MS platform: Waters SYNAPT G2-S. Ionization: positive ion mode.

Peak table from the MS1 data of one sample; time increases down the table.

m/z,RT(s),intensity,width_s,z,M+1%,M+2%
459.475,575,6.7e2,8,-,-,-
160.061,575,4.7e2,8,-,-,-
188.036,575,4.5e2,13,-,-,-
205.154,576,2.4e3,14,1,15,-
486.501,576,9.3e2,47,-,-,-
264.052,576,8.3e2,7,-,-,-
611.185,576,6.8e2,8,-,-,-
749.283,576,4.4e2,15,1,38,-
126.055,577,2.0e3,34,-,-,-
284.025,577,6.2e2,7,-,-,-
137.046,577,5.9e2,5,-,-,-
362.997,577,4.3e2,6,-,-,-
250.037,578,1.7e3,16,-,-,-
271.038,578,1.3e3,5,-,-,-
283.139,578,1.1e3,7,-,-,-
214.016,578,1.1e3,5,-,-,-
261.054,578,7.8e2,5,-,-,-
515.537,578,7.3e2,22,-,-,-
305.144,578,5.0e2,12,-,-,-
290.086,579,2.0e3,7,-,-,-
307.058,579,1.8e3,6,-,-,-
688.168,579,1.4e3,5,1,18,-
308.097,579,1.2e3,5,-,-,-
672.193,579,1.1e3,6,1,39,-
268.300,579,6.3e2,34,1,23,-
256.117,579,6.1e2,26,-,-,-
259.128,579,5.9e2,4,-,-,-
336.893,579,5.3e2,6,-,-,-
197.043,579,5.2e2,6,-,-,-
280.964,580,1.5e3,9,-,-,-
591.119,580,6.3e2,4,-,-,-
470.146,580,5.4e2,12,-,-,-
462.180,580,5.3e2,5,-,-,-
316.906,580,5.1e2,4,-,-,-
272.076,580,4.5e2,7,-,-,-
348.139,581,2.3e3,12,-,-,-
819.286,581,1.1e3,10,-,-,-
128.034,581,7.6e2,7,-,-,-
182.987,581,7.4e2,9,-,-,-
146.045,581,7.0e2,6,-,-,-
416.859,581,6.6e2,7,-,-,-
206.044,581,5.7e2,18,-,-,-
249.083,581,5.1e2,6,-,-,-
199.108,582,1.5e3,7,-,-,-
289.150,582,1.2e3,23,1,20,-
398.066,582,1.0e3,7,1,17,-
362.368,582,8.8e2,51,-,-,-
204.033,582,8.7e2,9,-,-,-
270.010,582,7.0e2,8,-,-,-
158.951,582,6.7e2,12,-,-,-
244.129,582,6.4e2,10,-,-,-
552.262,582,5.8e2,10,-,-,-
499.115,582,4.9e2,9,-,-,-
314.035,582,4.5e2,9,-,-,-
564.081,582,4.3e2,5,-,-,-
245.113,583,9.5e2,7,-,-,-
495.096,583,9.3e2,5,-,-,-
284.120,583,9.0e2,13,-,-,-
335.155,583,8.2e2,14,-,-,-
724.336,583,7.2e2,36,-,-,-
319.065,583,5.9e2,6,-,-,-
598.186,583,4.7e2,5,-,-,-
394.073,585,1.5e3,4,-,-,-
313.016,585,7.5e2,4,-,-,-
327.030,585,7.2e2,7,-,-,-
298.052,585,4.8e2,7,-,-,-
223.021,585,4.4e2,6,-,-,-
833.238,586,1.8e3,56,-,-,-
238.037,586,1.3e3,8,-,-,-
835.233,586,7.5e2,8,-,-,-
221.011,586,4.6e2,7,-,-,-
296.097,587,8.2e2,10,-,-,-
612.182,587,4.7e2,52,-,-,-
534.098,588,1.8e3,4,-,-,-
223.145,588,5.5e2,9,-,-,-
277.151,588,5.4e2,13,-,-,-
341.046,589,1.9e3,10,-,-,-
686.204,589,1.6e3,7,1,46,-
576.756,589,6.7e2,6,2,60,-
724.342,589,6.5e2,10,-,-,-
616.257,589,5.2e2,10,-,-,-
133.097,589,4.6e2,5,-,-,-
638.302,590,8.6e2,13,1,30,-
836.233,590,5.3e2,14,-,-,-
507.060,591,1.5e3,4,1,25,-
491.086,591,1.5e3,4,-,-,-
394.073,591,1.4e3,4,-,-,-
363.166,591,5.0e2,15,-,-,-
321.130,591,4.9e2,8,-,-,-
760.218,592,2.3e3,130,-,-,-
206.044,592,5.4e2,10,-,-,-
299.109,592,4.9e2,6,-,-,-
227.099,592,4.5e2,7,-,-,-
116.071,593,1.1e3,20,-,-,-
276.155,593,8.7e2,16,-,-,-
197.140,593,8.2e2,9,-,-,-
313.138,593,7.7e2,6,-,-,-
315.083,593,5.7e2,10,-,-,-
239.139,593,5.4e2,7,-,-,-
472.144,593,4.5e2,9,-,-,-
158.092,594,1.2e3,18,-,-,-
219.134,594,9.3e2,4,-,-,-
223.144,594,6.8e2,19,-,-,-
331.146,594,5.4e2,11,-,-,-
123.055,594,5.2e2,5,-,-,-
136.062,594,5.2e2,6,-,-,-
235.128,594,4.7e2,18,-,-,-
192.050,595,8.1e2,3,-,-,-
130.050,595,7.3e2,4,-,-,-
142.086,595,5.5e2,13,-,-,-
229.032,595,5.0e2,4,-,-,-
328.956,596,2.1e3,5,-,-,-
136.932,596,1.1e3,9,-,-,-
291.015,596,6.4e2,4,-,-,-
186.991,597,2.3e3,5,-,-,-
317.017,597,2.3e3,6,-,-,-
361.007,597,2.1e3,6,-,-,-
830.032,597,1.8e3,8,-,-,-
434.493,597,1.8e3,4,2,66,-
542.954,597,1.7e3,7,-,-,-
638.005,597,1.7e3,9,-,-,-
124.991,597,1.3e3,5,-,-,-
386.987,597,1.2e3,5,-,-,-
291.001,597,1.1e3,5,-,-,-
833.233,597,1.1e3,9,-,-,-
537.993,597,1.0e3,7,-,-,-
548.981,597,9.8e2,4,-,-,-
539.138,597,8.5e2,9,-,-,-
168.981,597,7.7e2,6,-,-,-
530.003,597,7.3e2,5,-,-,-
426.933,597,6.6e2,5,-,-,-
130.098,597,5.4e2,17,-,-,-
393.982,599,1.5e3,7,-,-,-
318.997,599,1.1e3,5,-,-,-
438.981,599,8.0e2,7,-,-,-
201.956,599,7.1e2,6,-,-,-
210.061,599,6.8e2,8,-,-,-
832.958,599,4.9e2,6,-,-,-
640.927,599,4.6e2,6,-,-,-
400.996,600,6.3e2,16,-,-,-
139.003,600,5.7e2,13,-,-,-
175.024,600,5.1e2,8,-,-,-
427.002,601,2.3e3,7,2,26,-
436.986,601,1.7e3,6,-,-,-
329.990,601,1.4e3,5,2,45,-
330.991,601,7.7e2,5,-,-,-
176.122,601,7.2e2,9,-,-,-
689.985,601,6.0e2,8,2,58,-
167.055,601,4.5e2,6,-,-,-
322.001,602,2.3e3,5,2,51,-
283.029,602,2.0e3,7,1,24,16
430.499,602,1.9e3,5,-,-,-
599.056,602,1.9e3,10,1,38,23
533.001,602,1.9e3,5,2,89,-
534.000,602,1.8e3,5,2,45,-
632.009,602,1.7e3,4,2,91,-
195.050,602,1.5e3,13,-,-,-
273.045,602,1.5e3,9,-,-,-
127.024,602,1.4e3,7,-,-,-
658.974,602,1.4e3,5,-,-,-
640.003,602,1.1e3,5,2,39,-
148.025,602,1.0e3,17,-,-,-
192.014,602,1.0e3,6,-,-,-
303.019,602,9.7e2,11,1,26,-
437.987,602,8.8e2,10,2,51,-
211.045,602,8.8e2,7,-,-,-
641.000,602,7.7e2,5,-,-,-
140.056,602,7.5e2,7,-,-,-
574.501,602,6.9e2,5,-,-,-
265.019,602,6.8e2,8,-,-,-
371.989,602,6.6e2,5,-,-,-
196.027,602,6.4e2,10,-,-,-
426.974,602,6.2e2,13,1,40,-
693.982,602,6.2e2,7,-,-,-
688.986,602,5.5e2,6,-,-,-
196.052,602,4.6e2,13,-,-,-
575.502,602,4.5e2,4,-,-,-
295.016,602,4.4e2,6,-,-,-
419.014,603,2.2e3,5,2,38,-
740.971,603,1.9e3,6,1,75,77
109.013,603,1.9e3,6,1,14,35
536.997,603,1.6e3,4,-,-,-
681.998,603,1.6e3,4,2,68,-
296.994,603,1.6e3,6,-,-,-
410.989,603,1.5e3,4,1,45,30
478.987,603,1.4e3,5,2,45,-
169.046,603,1.4e3,6,-,-,-
195.014,603,1.4e3,7,-,-,-
838.018,603,1.4e3,4,-,-,-
535.997,603,1.3e3,4,2,81,-
477.988,603,1.3e3,5,2,88,-
176.019,603,1.3e3,16,-,-,-
213.037,603,1.2e3,8,-,-,-
728.022,603,1.1e3,4,-,-,-
680.996,603,1.1e3,5,2,104,-
436.989,603,1.0e3,7,-,-,-
125.008,603,1.0e3,6,-,-,-
624.949,603,9.0e2,13,1,46,-
215.003,603,8.9e2,7,-,-,-
167.036,603,8.8e2,6,-,-,-
258.029,603,8.3e2,8,-,-,-
339.004,603,8.3e2,5,-,-,-
257.014,603,8.2e2,6,-,-,-
185.041,603,8.1e2,6,-,-,-
622.525,603,7.8e2,4,-,-,-
585.984,603,7.6e2,4,-,-,-
151.042,603,7.2e2,7,-,-,-
170.035,603,7.1e2,5,-,-,-
450.979,603,7.1e2,5,-,-,-
489.022,603,6.9e2,5,-,-,-
225.009,603,6.9e2,5,-,-,-
212.042,603,6.3e2,4,-,-,-
153.004,603,6.2e2,6,-,-,-
730.023,603,6.2e2,4,-,-,-
197.029,603,5.5e2,8,-,-,-
168.033,603,5.0e2,26,-,-,-
681.058,603,5.0e2,5,-,-,-
633.973,603,4.8e2,4,2,92,-
141.052,603,4.8e2,6,-,-,-
445.987,604,1.4e3,14,-,-,-
624.955,604,9.1e2,17,1,46,-
129.018,604,6.7e2,15,-,-,-
756.958,604,6.6e2,7,-,-,-
681.004,604,6.2e2,4,-,-,-
221.029,604,5.7e2,13,-,-,-
505.127,604,4.9e2,4,-,-,-
152.037,604,4.8e2,19,-,-,-
660.977,604,4.6e2,6,-,-,-
230.990,605,8.4e2,11,-,-,-
171.026,605,5.5e2,16,-,-,-
466.954,605,5.1e2,9,-,-,-
410.956,606,9.7e2,22,1,23,-
370.988,606,6.0e2,8,-,-,-
352.999,606,4.4e2,16,-,-,-
172.018,608,4.5e2,7,-,-,-
835.030,609,1.1e3,10,-,-,-
141.040,610,1.4e3,15,-,-,-
195.030,610,1.1e3,11,-,-,-
196.993,610,6.2e2,11,-,-,-
645.992,610,5.3e2,4,-,-,-
838.945,610,4.4e2,15,-,-,-
642.996,611,2.0e3,6,1,58,-
835.020,611,1.8e3,5,-,-,-
126.022,611,1.1e3,29,-,-,-
214.026,611,1.0e3,16,-,-,-
466.957,611,6.1e2,9,-,-,-
526.007,611,5.9e2,7,-,-,-
171.032,611,5.6e2,9,-,-,-
646.000,611,5.3e2,7,-,-,-
143.019,611,5.1e2,11,-,-,-
816.979,611,4.6e2,24,-,-,-
143.031,612,1.5e3,9,-,-,-
101.009,612,1.2e3,26,-,-,-
296.994,612,1.2e3,17,-,-,-
142.036,612,8.6e2,17,-,-,-
432.927,612,8.1e2,29,-,-,-
274.040,612,6.1e2,10,-,-,-
333.070,612,5.2e2,7,-,-,-
149.026,612,4.8e2,21,-,-,-
311.101,613,2.2e3,6,-,-,-
245.124,613,9.3e2,7,-,-,-
257.032,613,8.7e2,9,-,-,-
210.025,613,7.4e2,17,-,-,-
463.067,613,5.5e2,17,-,-,-
173.012,615,9.3e2,10,-,-,-
357.015,615,7.3e2,8,-,-,-
250.980,615,6.4e2,25,-,-,-
561.117,615,5.4e2,15,-,-,-
224.077,615,4.7e2,11,-,-,-
611.180,615,4.6e2,11,-,-,-
572.764,615,4.4e2,16,-,-,-
241.103,616,1.4e3,13,-,-,-
643.107,616,1.4e3,13,1,51,39
831.315,616,8.0e2,7,-,-,-
211.092,616,5.9e2,15,-,-,-
431.110,616,5.5e2,12,-,-,-
223.093,616,5.4e2,12,-,-,-
229.155,616,5.4e2,9,-,-,-
335.141,616,5.3e2,7,-,-,-
545.141,616,5.1e2,11,-,-,-
229.103,616,4.8e2,14,-,-,-
110.060,617,1.7e3,9,-,-,-
256.118,617,1.1e3,10,-,-,-
210.112,617,1.1e3,9,-,-,-
193.133,617,8.7e2,11,-,-,-
695.339,617,8.3e2,5,2,65,-
835.236,617,7.9e2,31,-,-,-
230.139,617,6.0e2,6,-,-,-
168.050,617,5.8e2,20,-,-,-
238.106,617,5.5e2,12,-,-,-
737.266,617,5.0e2,4,-,-,-
271.113,617,5.0e2,9,-,-,-
347.121,618,2.3e3,10,1,17,-
180.102,618,1.6e3,9,-,-,-
246.133,618,1.5e3,16,1,24,-
639.294,618,1.5e3,6,1,55,-
164.107,618,1.2e3,9,-,-,-
212.128,618,1.0e3,7,-,-,-
176.107,618,9.0e2,8,-,-,-
237.123,618,8.9e2,11,-,-,-
208.097,618,8.3e2,9,-,-,-
810.373,618,8.2e2,17,-,-,-
179.118,618,7.1e2,8,-,-,-
430.113,618,6.8e2,12,-,-,-
148.113,618,6.2e2,5,-,-,-
242.106,618,4.4e2,15,-,-,-
274.128,618,4.3e2,12,-,-,-
144.138,619,1.5e3,16,-,-,-
194.118,619,8.1e2,12,-,-,-
228.123,619,7.7e2,10,-,-,-
724.345,619,6.3e2,8,-,-,-
621.136,619,5.9e2,13,-,-,-
257.035,619,5.0e2,4,-,-,-
146.081,619,4.7e2,10,-,-,-
403.155,620,8.2e2,8,1,29,-
249.071,621,8.2e2,6,-,-,-
170.035,621,6.5e2,5,-,-,-
206.990,621,5.6e2,23,-,-,-
431.012,622,4.7e2,9,-,-,-
476.135,623,5.4e2,11,-,-,-
120.954,623,4.9e2,23,-,-,-
624.956,623,4.5e2,7,-,-,-
252.134,624,1.9e3,17,1,14,-
361.108,624,1.0e3,17,-,-,-
180.975,624,9.4e2,36,1,21,-
356.058,624,9.4e2,6,-,-,-
429.014,624,8.6e2,9,-,-,-
161.980,625,1.6e3,28,-,-,-
301.150,625,6.3e2,13,-,-,-
631.310,625,4.8e2,18,-,-,-
233.150,626,1.0e3,10,-,-,-
350.937,626,5.4e2,12,-,-,-
598.282,626,4.5e2,16,2,82,-
334.962,626,4.4e2,16,-,-,-
294.969,626,4.4e2,11,-,-,-
241.117,626,4.3e2,9,-,-,-
666.244,627,1.1e3,7,-,-,-
410.959,627,4.5e2,17,-,-,-
171.149,629,1.4e3,12,1,11,-
789.172,629,5.2e2,11,-,-,-
138.965,629,4.4e2,16,-,-,-
787.172,631,2.2e3,13,-,-,-
430.197,631,1.3e3,7,2,32,-
209.129,631,1.1e3,20,-,-,-
260.197,631,9.5e2,15,-,-,-
810.374,631,6.6e2,16,1,49,-
299.155,631,5.0e2,10,-,-,-
389.131,633,1.8e3,8,-,-,-
327.117,633,5.4e2,11,-,-,-
317.151,634,1.2e3,12,1,17,-
289.091,634,5.4e2,10,-,-,-
159.113,635,1.5e3,22,-,-,-
499.223,635,1.1e3,9,1,21,-
527.155,635,5.4e2,11,-,-,-
761.227,635,5.3e2,7,-,-,-
145.049,636,1.1e3,11,-,-,-
788.177,636,9.1e2,12,-,-,-
357.183,636,4.7e2,19,-,-,-
617.238,636,4.7e2,11,-,-,-
307.102,637,5.6e2,6,-,-,-
407.102,637,4.3e2,12,-,-,-
423.192,640,6.9e2,4,2,33,-
187.125,641,5.4e2,20,-,-,-
557.223,641,5.2e2,13,-,-,-
350.937,641,5.0e2,16,-,-,-
761.210,642,4.9e2,15,-,-,-
251.159,642,4.6e2,14,-,-,-
724.345,642,4.5e2,10,-,-,-
334.962,642,4.5e2,13,-,-,-
279.093,643,6.1e2,13,-,-,-
316.907,643,4.3e2,13,-,-,-
268.296,645,4.5e2,12,-,-,-
208.169,647,6.4e2,22,-,-,-
218.930,647,4.7e2,18,-,-,-
659.229,648,8.9e2,31,1,24,-
358.250,648,8.2e2,7,-,-,-
622.308,648,4.3e2,9,-,-,-
250.093,649,9.1e2,17,1,22,-
144.102,649,7.7e2,33,-,-,-
745.265,649,7.1e2,18,1,44,-
402.120,649,4.4e2,7,-,-,-
206.044,649,4.4e2,19,-,-,-
145.097,650,1.4e3,12,-,-,-
128.071,650,1.3e3,15,-,-,-
243.074,650,1.3e3,9,-,-,-
267.134,650,7.2e2,35,-,-,-
128.623,651,1.9e3,17,-,-,-
486.501,651,1.2e3,79,-,-,-
114.128,651,6.6e2,16,-,-,-
161.980,651,6.3e2,18,-,-,-
762.220,651,4.7e2,25,-,-,-
298.095,652,4.6e2,16,-,-,-
605.779,653,7.7e2,6,2,50,-
199.144,653,7.2e2,12,-,-,-
638.304,653,4.8e2,13,-,-,-
643.256,655,5.6e2,21,-,-,-
831.303,655,5.0e2,26,-,-,-
170.081,655,4.7e2,27,-,-,-
409.181,655,4.6e2,32,-,-,-
255.105,655,4.4e2,26,-,-,-
